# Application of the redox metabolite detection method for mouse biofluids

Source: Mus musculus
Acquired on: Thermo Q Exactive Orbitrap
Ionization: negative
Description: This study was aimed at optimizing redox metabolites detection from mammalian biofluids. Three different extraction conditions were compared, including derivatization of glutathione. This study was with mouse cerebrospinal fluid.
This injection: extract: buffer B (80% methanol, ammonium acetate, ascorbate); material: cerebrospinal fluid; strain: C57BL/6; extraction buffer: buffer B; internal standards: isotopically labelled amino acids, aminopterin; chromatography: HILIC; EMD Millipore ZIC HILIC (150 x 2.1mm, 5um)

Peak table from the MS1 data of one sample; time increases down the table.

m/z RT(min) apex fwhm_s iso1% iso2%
117.020 0.11 1.5e5 18 - -
93.019 0.11 2.5e4 6 - -
146.967 0.13 5.7e4 15 - -
141.056 0.16 2.4e4 27 - -
87.045 0.18 1.8e5 21 - -
88.041 0.18 1.3e5 23 - -
129.093 0.21 1.6e5 21 - -
129.020 0.21 1.1e5 21 - -
93.019 0.23 3.0e4 9 - -
84.991 0.26 2.0e4 14 - -
96.978 0.28 1.0e5 30 - -
255.248 0.31 2.3e4 3 - -
319.901 0.31 2.3e4 33 - -
95.981 0.33 1.3e5 21 - -
257.925 0.33 2.6e4 17 - -
113.098 0.33 2.1e4 17 - -
108.046 0.33 1.9e4 6 - -
93.019 0.36 3.6e4 18 - -
297.918 0.36 2.4e4 11 - -
96.970 0.36 2.0e4 9 - -
147.031 0.38 1.2e5 23 - -
138.020 0.38 9.7e4 148 - -
221.155 0.38 1.9e4 8 - -
394.967 0.40 2.5e4 8 - -
101.061 0.41 1.6e5 21 - -
213.016 0.43 2.5e4 72 - -
223.135 0.43 2.4e4 6 - -
197.155 0.43 2.2e4 8 - -
128.997 0.46 1.7e5 24 - -
117.020 0.46 1.6e5 8 - -
116.935 0.46 4.4e4 21 - -
232.925 0.46 4.0e4 8 - -
91.020 0.46 2.7e4 9 - -
255.248 0.46 2.6e4 5 - -
116.036 0.46 2.0e4 27 - -
275.169 0.48 2.0e4 6 - -
227.197 0.51 3.1e4 3 - -
170.083 0.51 1.9e4 38 - -
99.009 0.53 8.3e4 36 - -
116.935 0.53 5.4e4 9 - -
94.993 0.56 3.5e4 9 - -
96.970 0.56 1.8e4 6 - -
147.030 0.58 1.4e5 21 - -
93.035 0.58 1.2e5 9 - -
88.041 0.58 9.2e4 17 - -
381.376 0.58 2.4e4 3 - -
113.000 0.58 2.2e4 38 - -
95.980 0.61 1.3e5 9 - -
159.103 0.61 2.6e4 23 - -
251.202 0.61 1.9e4 15 - -
105.020 0.63 8.2e4 17 - -
93.019 0.63 3.6e4 12 - -
118.918 0.66 2.1e4 18 - -
166.051 0.66 2.0e4 9 - -
128.997 0.68 1.6e5 17 - -
92.022 0.68 4.7e4 63 - -
87.045 0.73 1.5e5 8 - -
95.980 0.73 1.4e5 8 - -
80.965 0.73 9.1e4 17 - -
173.119 0.73 2.0e4 27 - -
116.934 0.78 4.4e4 6 - -
227.207 0.78 2.4e4 5 - -
170.083 0.81 2.2e4 26 - -
94.978 0.83 1.0e5 6 - -
88.041 0.83 9.8e4 42 - -
255.220 0.83 4.8e4 5 - -
283.257 0.83 3.3e4 8 - -
93.019 0.83 3.3e4 6 - -
281.234 0.83 2.8e4 5 - -
242.177 0.83 2.4e4 5 - -
321.897 0.83 2.1e4 5 - -
253.146 0.83 2.1e4 6 - -
130.993 0.83 2.0e4 32 - -
123.009 0.83 1.9e4 15 - -
116.935 0.86 3.9e4 30 - -
151.052 0.86 2.2e4 11 - -
350.871 0.88 2.1e4 11 - -
149.061 0.93 2.1e4 8 - -
96.978 0.96 9.6e4 17 - -
166.015 0.98 1.9e4 23 - -
93.019 1.01 3.6e4 17 - -
118.918 1.01 2.3e4 5 - -
105.056 1.01 2.3e4 30 - -
80.012 1.01 2.0e4 15 - -
101.061 1.03 1.8e5 86 - -
135.945 1.03 1.0e5 93 - -
394.966 1.03 3.6e4 3 - -
194.940 1.03 2.8e4 38 - -
159.103 1.03 2.6e4 24 - -
339.328 1.03 1.9e4 9 - -
94.983 1.06 6.5e4 6 - -
223.077 1.06 2.2e4 4 - -
125.900 1.06 1.9e4 12 - -
128.036 1.08 1.4e5 108 - -
113.097 1.08 1.9e4 21 - -
161.046 1.11 2.9e4 109 - -
186.115 1.11 2.0e4 8 - -
221.182 1.11 2.0e4 11 - -
129.020 1.13 1.1e5 108 - -
165.997 1.13 2.5e4 62 - -
